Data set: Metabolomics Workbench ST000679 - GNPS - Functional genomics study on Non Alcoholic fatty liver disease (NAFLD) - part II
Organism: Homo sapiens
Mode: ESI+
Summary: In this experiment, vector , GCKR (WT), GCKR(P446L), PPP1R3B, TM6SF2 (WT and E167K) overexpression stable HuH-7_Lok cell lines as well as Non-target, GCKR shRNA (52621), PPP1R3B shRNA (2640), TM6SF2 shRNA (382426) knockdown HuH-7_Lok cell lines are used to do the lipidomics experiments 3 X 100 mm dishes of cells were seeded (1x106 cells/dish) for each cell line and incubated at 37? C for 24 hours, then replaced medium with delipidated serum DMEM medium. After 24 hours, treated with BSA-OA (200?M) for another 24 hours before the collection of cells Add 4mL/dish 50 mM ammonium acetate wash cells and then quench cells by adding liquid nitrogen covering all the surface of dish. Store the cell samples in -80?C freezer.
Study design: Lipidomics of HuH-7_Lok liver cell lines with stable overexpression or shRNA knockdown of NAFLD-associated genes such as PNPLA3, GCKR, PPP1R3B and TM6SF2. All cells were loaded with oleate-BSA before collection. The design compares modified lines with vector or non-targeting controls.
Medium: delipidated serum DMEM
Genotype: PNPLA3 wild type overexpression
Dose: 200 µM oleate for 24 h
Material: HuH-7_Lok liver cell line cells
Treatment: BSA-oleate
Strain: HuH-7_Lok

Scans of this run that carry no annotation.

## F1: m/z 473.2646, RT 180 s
# s, over 50%
88.113 / 473.268
# m, 15 to 50%
59.062
# w, up to 15%
402.322

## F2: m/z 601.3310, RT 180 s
# s, over 50%
601.331
# m, 15 to 50%
71.061
# w, up to 15%
120.088 / 133.090 / 134.098

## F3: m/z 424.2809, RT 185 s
# s, over 50%
424.283
# m, 15 to 50%
237.148 / 323.226 / 422.266
# w, up to 15%
177.107 / 239.150 / 266.153 / 297.256 / 389.271 / 407.334

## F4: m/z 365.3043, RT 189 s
# s, over 50%
365.308
# m, 15 to 50%
330.295
# w, up to 15%
149.023 / 205.085 / 282.148 / 320.295 / 324.220 / 324.235 / 348.295 / 348.312

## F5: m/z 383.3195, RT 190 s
# s, over 50%
301.142 / 323.224
# m, 15 to 50%
273.258 / 291.270 / 365.311
# w, up to 15%
81.070 / 121.100 / 135.114 / 309.207 / 324.229

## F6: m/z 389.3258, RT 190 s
# s, over 50%
389.323
# m, 15 to 50%
329.244
# w, up to 15%
130.060 / 149.024 / 260.141 / 279.162 / 280.283 / 315.297 / 353.322 / 372.312

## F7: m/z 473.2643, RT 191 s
# s, over 50%
473.266
# w, up to 15%
59.063 / 88.114 / 301.139 / 378.933 / 413.258 / 438.346 / 455.309 / 455.378 / 456.272

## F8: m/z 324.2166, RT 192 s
# s, over 50%
149.025 / 279.159
# m, 15 to 50%
205.087
# w, up to 15%
239.133 / 279.087 / 279.102 / 282.174 / 289.166 / 307.201

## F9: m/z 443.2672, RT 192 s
# s, over 50%
309.209 / 323.226 / 443.268
# m, 15 to 50%
383.248

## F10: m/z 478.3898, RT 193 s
# s, over 50%
88.114 / 478.385
# m, 15 to 50%
167.993
# w, up to 15%
155.148 / 329.246 / 363.297 / 368.180 / 377.140 / 443.262 / 443.321

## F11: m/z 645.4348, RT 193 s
# s, over 50%
301.139 / 645.437
# w, up to 15%
367.280 / 585.396

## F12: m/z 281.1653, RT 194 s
# s, over 50%
149.023 / 150.026 / 151.028
# m, 15 to 50%
207.092 / 281.165
# w, up to 15%
121.028 / 206.089

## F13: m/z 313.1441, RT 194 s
# s, over 50%
91.055 / 149.023 / 313.147
# m, 15 to 50%
205.084
# w, up to 15%
65.041 / 165.127 / 296.212

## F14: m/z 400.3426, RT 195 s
# s, over 50%
273.258 / 291.268 / 365.303 / 383.316 / 400.339
# w, up to 15%
95.086 / 121.103 / 133.101 / 161.130 / 175.146

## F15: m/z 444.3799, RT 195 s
# s, over 50%
444.380
# m, 15 to 50%
59.063 / 324.232
# w, up to 15%
309.213 / 310.214 / 323.225 / 384.253

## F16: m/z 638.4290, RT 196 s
# s, over 50%
638.429
# w, up to 15%
59.063 / 337.029 / 339.291 / 526.190 / 536.270 / 581.243 / 582.250 / 602.165 / 621.312

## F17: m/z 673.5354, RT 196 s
# s, over 50%
329.244 / 673.534
# m, 15 to 50%
367.284
# w, up to 15%
389.264 / 613.506

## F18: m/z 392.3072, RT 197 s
# s, over 50%
149.023 / 150.026
# w, up to 15%
167.033 / 168.037 / 234.203 / 279.161 / 280.164 / 351.308

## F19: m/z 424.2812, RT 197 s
# s, over 50%
323.226
# m, 15 to 50%
383.247 / 424.284
# w, up to 15%
237.148

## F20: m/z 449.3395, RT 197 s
# s, over 50%
449.341
# m, 15 to 50%
59.063
# w, up to 15%
307.244 / 367.280 / 389.257 / 408.316

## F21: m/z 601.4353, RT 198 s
# s, over 50%
601.435
# w, up to 15%
59.063 / 336.278 / 413.319 / 481.216 / 525.373 / 541.313 / 541.329 / 543.378 / 584.448

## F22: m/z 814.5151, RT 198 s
# s, over 50%
814.526
# m, 15 to 50%
796.520
# w, up to 15%
339.289 / 515.370 / 637.481 / 655.495 / 673.504 / 735.463 / 760.491 / 778.502

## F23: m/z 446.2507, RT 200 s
# s, over 50%
446.250
# m, 15 to 50%
405.229
# w, up to 15%
59.063 / 301.145 / 364.216 / 405.306 / 405.326 / 411.326 / 411.352 / 429.360

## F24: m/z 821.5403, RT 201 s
# s, over 50%
821.542
# m, 15 to 50%
430.276 / 431.278
# w, up to 15%
413.265 / 562.254 / 618.305 / 618.329 / 674.368 / 803.549 / 804.508

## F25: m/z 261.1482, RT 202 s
# s, over 50%
98.977 / 140.003 / 141.008 / 159.003 / 226.153
# m, 15 to 50%
159.031 / 200.023 / 201.100 / 243.137 / 244.128

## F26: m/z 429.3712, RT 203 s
# s, over 50%
59.062 / 429.367
# w, up to 15%
88.109 / 301.142 / 346.130 / 412.360

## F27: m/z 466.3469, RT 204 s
# s, over 50%
466.350
# m, 15 to 50%
59.063 / 408.297
# w, up to 15%
74.098 / 324.233 / 349.236 / 365.217 / 413.335 / 449.136 / 449.375

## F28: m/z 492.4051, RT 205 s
# s, over 50%
102.128 / 492.412
# m, 15 to 50%
432.245
# w, up to 15%
363.182 / 391.282 / 411.108 / 419.240 / 475.186 / 475.291

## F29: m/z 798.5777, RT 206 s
# s, over 50%
391.284
# m, 15 to 50%
149.023 / 408.296 / 798.575
# w, up to 15%
167.033 / 279.159 / 780.515

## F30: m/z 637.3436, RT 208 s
# s, over 50%
581.246 / 628.962
# m, 15 to 50%
133.084 / 177.116 / 393.085 / 502.816
# w, up to 15%
89.059 / 353.189 / 525.169 / 581.276

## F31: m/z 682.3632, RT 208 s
# s, over 50%
682.372
# m, 15 to 50%
637.333
# w, up to 15%
119.087 / 404.339 / 609.271 / 637.315 / 665.330 / 665.353 / 665.404 / 673.497

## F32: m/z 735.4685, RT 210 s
# s, over 50%
735.474
# m, 15 to 50%
606.320
# w, up to 15%
163.111 / 184.070 / 219.174 / 388.149 / 444.210 / 494.194 / 550.262 / 662.411

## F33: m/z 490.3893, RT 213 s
# s, over 50%
100.112
# m, 15 to 50%
455.320
# w, up to 15%
83.082 / 149.018 / 279.163 / 317.113 / 407.226 / 472.196 / 473.276 / 473.294

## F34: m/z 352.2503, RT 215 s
# s, over 50%
74.097 / 352.255
# w, up to 15%
137.058 / 149.022 / 250.102 / 269.155 / 279.101 / 279.219 / 335.306

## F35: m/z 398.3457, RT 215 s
# s, over 50%
300.270 / 380.337 / 381.281 / 381.377
# m, 15 to 50%
88.108 / 289.257 / 357.149 / 381.315 / 381.343
# w, up to 15%
163.148

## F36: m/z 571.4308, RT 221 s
# s, over 50%
571.429
# m, 15 to 50%
413.264 / 562.916
# w, up to 15%
89.059 / 133.085 / 177.113 / 243.148 / 385.387 / 428.264 / 554.428

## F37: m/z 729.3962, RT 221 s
# s, over 50%
729.395
# w, up to 15%
59.063 / 59.070 / 476.273 / 644.325 / 711.494

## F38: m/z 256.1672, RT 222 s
# s, over 50%
163.074 / 239.134
# m, 15 to 50%
127.086 / 256.167
# w, up to 15%
84.082 / 105.034 / 154.976 / 155.083 / 214.148 / 214.160

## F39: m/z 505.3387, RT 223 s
# s, over 50%
496.877 / 505.342
# m, 15 to 50%
133.085
# w, up to 15%
59.062 / 89.060 / 177.112 / 199.126 / 221.137 / 362.224 / 488.372

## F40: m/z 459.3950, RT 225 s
# s, over 50%
459.396
# m, 15 to 50%
59.062 / 401.341
# w, up to 15%
69.047 / 301.141 / 424.373 / 441.343 / 442.338 / 442.365

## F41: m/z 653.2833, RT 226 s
# s, over 50%
653.283
# m, 15 to 50%
597.223
# w, up to 15%
329.097 / 409.058 / 413.263 / 485.086 / 541.158 / 593.327 / 636.299 / 636.337

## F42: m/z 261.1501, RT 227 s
# s, over 50%
98.975 / 160.036
# m, 15 to 50%
99.979 / 139.999 / 141.006 / 158.994 / 159.030 / 201.067 / 244.118 / 261.152

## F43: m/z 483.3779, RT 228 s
# s, over 50%
474.863 / 483.377
# m, 15 to 50%
349.242
# w, up to 15%
89.060 / 133.085 / 177.110 / 340.206 / 423.278 / 423.332 / 466.346

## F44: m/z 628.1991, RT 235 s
# s, over 50%
355.070 / 371.103 / 628.196
# m, 15 to 50%
223.063 / 267.000 / 281.051 / 341.019 / 429.091 / 445.122
# w, up to 15%
297.080

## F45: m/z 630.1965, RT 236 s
# s, over 50%
373.099 / 630.197
# m, 15 to 50%
223.064 / 355.071 / 356.075 / 357.068 / 371.102 / 372.103 / 447.118
# w, up to 15%
225.061

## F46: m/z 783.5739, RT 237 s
# s, over 50%
393.298 / 783.568
# m, 15 to 50%
413.266
# w, up to 15%
765.510

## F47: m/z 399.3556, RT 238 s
# s, over 50%
88.113 / 338.967 / 381.328
# m, 15 to 50%
59.062 / 175.015 / 256.965 / 299.162 / 317.115 / 381.306 / 381.351

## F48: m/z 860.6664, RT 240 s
# s, over 50%
860.664
# w, up to 15%
133.085 / 177.110 / 184.073 / 470.405 / 591.367 / 824.537 / 842.584 / 843.648

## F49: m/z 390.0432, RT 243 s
# s, over 50%
149.025 / 355.278
# m, 15 to 50%
261.147 / 311.288 / 355.255 / 373.217 / 373.319
# w, up to 15%
148.071 / 167.036 / 372.321

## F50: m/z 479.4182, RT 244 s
# s, over 50%
88.113
# m, 15 to 50%
89.116

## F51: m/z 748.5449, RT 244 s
# s, over 50%
748.550
# w, up to 15%
184.073 / 607.475 / 607.516 / 730.539

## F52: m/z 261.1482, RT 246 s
# s, over 50%
98.976 / 141.007 / 201.055
# m, 15 to 50%
139.999 / 141.043 / 158.992 / 159.030 / 159.997 / 201.038 / 201.072

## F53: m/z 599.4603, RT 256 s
# s, over 50%
599.466
# w, up to 15%
59.063 / 209.075 / 413.282 / 473.258 / 582.475

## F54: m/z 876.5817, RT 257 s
# s, over 50%
876.582
# m, 15 to 50%
577.518
# w, up to 15%
599.494 / 603.516 / 603.538 / 605.546 / 818.597 / 858.563 / 858.606 / 859.500

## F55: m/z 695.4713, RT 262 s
# s, over 50%
219.173 / 580.532
# m, 15 to 50%
184.075
# w, up to 15%
59.062 / 185.080 / 413.258 / 566.318 / 580.564 / 639.312 / 678.452

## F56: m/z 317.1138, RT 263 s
# s, over 50%
317.113
# w, up to 15%
98.974 / 119.081 / 256.965 / 282.250 / 282.264 / 300.193 / 300.224

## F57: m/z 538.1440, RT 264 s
# s, over 50%
223.064 / 281.052 / 538.136
# m, 15 to 50%
207.032 / 297.083 / 299.063 / 480.256 / 521.119
# w, up to 15%
503.102 / 505.100

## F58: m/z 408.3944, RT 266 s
# s, over 50%
149.023
# m, 15 to 50%
391.283
# w, up to 15%
167.033 / 279.162

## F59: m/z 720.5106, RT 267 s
# s, over 50%
720.518
# m, 15 to 50%
184.073
# w, up to 15%
205.086 / 313.138 / 391.282 / 441.308 / 442.302 / 496.344 / 605.525 / 605.565

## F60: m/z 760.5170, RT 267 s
# s, over 50%
760.525
# m, 15 to 50%
601.483 / 742.511
# w, up to 15%
184.072 / 219.173 / 220.175 / 339.292 / 461.361 / 724.489 / 758.084

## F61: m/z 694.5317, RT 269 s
# s, over 50%
579.532 / 694.530
# w, up to 15%
184.072 / 301.139 / 414.270 / 415.286 / 416.276

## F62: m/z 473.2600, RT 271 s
# s, over 50%
473.265
# m, 15 to 50%
59.062 / 413.267 / 417.154
# w, up to 15%
147.028 / 301.141 / 361.202 / 414.261 / 415.275 / 417.254

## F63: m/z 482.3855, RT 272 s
# s, over 50%
441.294 / 482.391
# m, 15 to 50%
133.069 / 177.091 / 283.159 / 441.319 / 465.426
# w, up to 15%
358.044 / 447.370 / 465.376

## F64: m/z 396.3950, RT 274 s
# s, over 50%
59.062 / 396.391
# w, up to 15%
118.120 / 275.938 / 295.205 / 338.341 / 351.341 / 379.356

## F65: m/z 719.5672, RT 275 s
# s, over 50%
719.562
# m, 15 to 50%
184.074 / 441.297
# w, up to 15%
301.141 / 311.256 / 339.303 / 465.349 / 604.540 / 701.467 / 701.535

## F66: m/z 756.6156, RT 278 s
# s, over 50%
597.488 / 615.502 / 738.504 / 756.614
# w, up to 15%
184.074 / 311.253 / 313.277 / 493.375 / 671.510 / 698.482

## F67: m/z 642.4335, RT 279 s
# s, over 50%
625.324 / 625.412
# m, 15 to 50%
505.349 / 569.268
# w, up to 15%
119.086 / 239.236 / 512.196 / 513.202 / 621.320 / 624.319

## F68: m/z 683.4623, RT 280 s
# s, over 50%
623.320
# m, 15 to 50%
622.319 / 624.436
# w, up to 15%
500.443 / 510.187 / 511.196 / 566.249 / 567.250 / 621.318

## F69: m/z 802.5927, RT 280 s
# s, over 50%
802.590
# m, 15 to 50%
784.578
# w, up to 15%
184.073 / 643.526 / 644.291 / 661.479

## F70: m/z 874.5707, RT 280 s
# s, over 50%
874.574
# m, 15 to 50%
575.498
# w, up to 15%
184.074 / 601.499 / 603.541 / 621.313 / 644.293 / 856.519 / 856.565 / 856.604

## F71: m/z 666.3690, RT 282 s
# s, over 50%
621.311 / 666.368
# w, up to 15%
509.185 / 565.248

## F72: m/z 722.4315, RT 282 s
# s, over 50%
722.426
# m, 15 to 50%
102.128 / 621.310
# w, up to 15%
509.185 / 565.245

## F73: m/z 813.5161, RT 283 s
# s, over 50%
184.072 / 628.544 / 795.516 / 795.565 / 796.520
# m, 15 to 50%
219.167 / 377.185 / 536.489 / 595.373 / 795.617

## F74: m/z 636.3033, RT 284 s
# s, over 50%
621.317
# m, 15 to 50%
509.197 / 619.304 / 621.340 / 636.307
# w, up to 15%
184.074 / 319.233 / 495.407 / 495.428 / 619.543

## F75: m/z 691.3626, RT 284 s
# s, over 50%
691.364
# m, 15 to 50%
71.062 / 184.073
# w, up to 15%
301.136 / 413.268 / 661.414

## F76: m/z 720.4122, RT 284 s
# s, over 50%
720.417
# m, 15 to 50%
184.074
# w, up to 15%
100.112 / 185.076 / 621.313 / 702.558

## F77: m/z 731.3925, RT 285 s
# s, over 50%
731.398
# m, 15 to 50%
111.091
# w, up to 15%
184.073 / 185.080 / 572.474 / 590.487 / 621.291 / 696.530 / 713.493

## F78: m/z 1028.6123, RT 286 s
# s, over 50%
621.313
# m, 15 to 50%
638.339 / 1028.609
# w, up to 15%
509.190 / 565.250

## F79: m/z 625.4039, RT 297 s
# s, over 50%
105.072 / 569.269
# m, 15 to 50%
339.290 / 495.417
# w, up to 15%
347.046 / 476.250 / 495.376 / 503.328 / 565.186 / 607.414

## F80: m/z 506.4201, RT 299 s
# s, over 50%
506.421
# m, 15 to 50%
88.113
# w, up to 15%
59.067 / 167.084 / 265.059 / 377.199 / 489.311 / 489.339

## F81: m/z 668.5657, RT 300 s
# s, over 50%
668.564
# w, up to 15%
339.288 / 615.490 / 623.326 / 627.299 / 627.334 / 633.488 / 633.525 / 651.424 / 651.437

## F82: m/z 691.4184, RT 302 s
# s, over 50%
413.268
# m, 15 to 50%
184.073 / 301.139 / 691.421
# w, up to 15%
185.076

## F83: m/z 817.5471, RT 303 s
# s, over 50%
817.550
# m, 15 to 50%
219.174 / 688.400 / 744.464
# w, up to 15%
163.111 / 470.231 / 526.292 / 576.270 / 632.335 / 800.526

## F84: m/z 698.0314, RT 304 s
# s, over 50%
514.459 / 638.454
# m, 15 to 50%
515.464 / 639.455
# w, up to 15%
698.034

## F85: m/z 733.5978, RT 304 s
# s, over 50%
675.544
# m, 15 to 50%
184.073 / 733.599

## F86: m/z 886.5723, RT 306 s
# s, over 50%
385.274 / 387.292 / 886.561
# m, 15 to 50%
851.528 / 869.536
# w, up to 15%
698.530 / 810.600 / 828.618 / 833.530 / 851.561

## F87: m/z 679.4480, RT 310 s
# s, over 50%
184.072
# m, 15 to 50%
185.075
# w, up to 15%
124.999 / 677.342

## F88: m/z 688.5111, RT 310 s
# s, over 50%
184.074 / 678.511 / 679.508 / 680.509 / 688.508
# m, 15 to 50%
681.519
# w, up to 15%
639.470 / 670.522 / 675.571 / 676.546

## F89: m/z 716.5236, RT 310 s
# s, over 50%
716.514
# m, 15 to 50%
184.072
# w, up to 15%
162.955 / 533.401 / 575.473 / 657.384

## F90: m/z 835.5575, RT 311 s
# s, over 50%
835.564
# m, 15 to 50%
364.186
# w, up to 15%
219.173 / 308.123 / 492.473 / 493.484 / 526.292 / 582.353 / 777.589 / 817.591

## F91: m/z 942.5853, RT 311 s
# s, over 50%
520.508 / 844.614 / 942.583
# m, 15 to 50%
862.623
# w, up to 15%
264.269 / 502.491 / 682.557 / 700.500 / 700.567 / 862.669

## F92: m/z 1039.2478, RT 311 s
# s, over 50%
700.487 / 1039.243
# w, up to 15%
517.412 / 641.417 / 701.496

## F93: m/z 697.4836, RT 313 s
# s, over 50%
514.459 / 638.455
# w, up to 15%
450.299

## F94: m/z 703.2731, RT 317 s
# s, over 50%
184.073
# m, 15 to 50%
185.076
# w, up to 15%
186.077

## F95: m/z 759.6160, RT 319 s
# s, over 50%
701.561
# m, 15 to 50%
184.073 / 574.491 / 618.516 / 699.548
# w, up to 15%
573.493 / 600.520 / 617.513

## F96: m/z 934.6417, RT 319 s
# s, over 50%
934.643
# m, 15 to 50%
749.425
# w, up to 15%
415.186 / 471.239 / 527.303 / 581.239 / 637.302 / 693.359 / 731.414 / 805.493

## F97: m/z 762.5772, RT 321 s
# s, over 50%
704.523
# m, 15 to 50%
762.577
# w, up to 15%
184.073

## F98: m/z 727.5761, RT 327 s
# s, over 50%
184.073 / 668.430
# m, 15 to 50%
544.444
# w, up to 15%
146.981 / 522.456 / 543.436 / 586.484 / 667.431 / 725.229

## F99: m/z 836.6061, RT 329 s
# s, over 50%
651.526
# m, 15 to 50%
650.523
# w, up to 15%
512.501 / 649.519 / 778.543

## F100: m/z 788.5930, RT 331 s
# s, over 50%
730.538
# m, 15 to 50%
788.591
# w, up to 15%
184.073
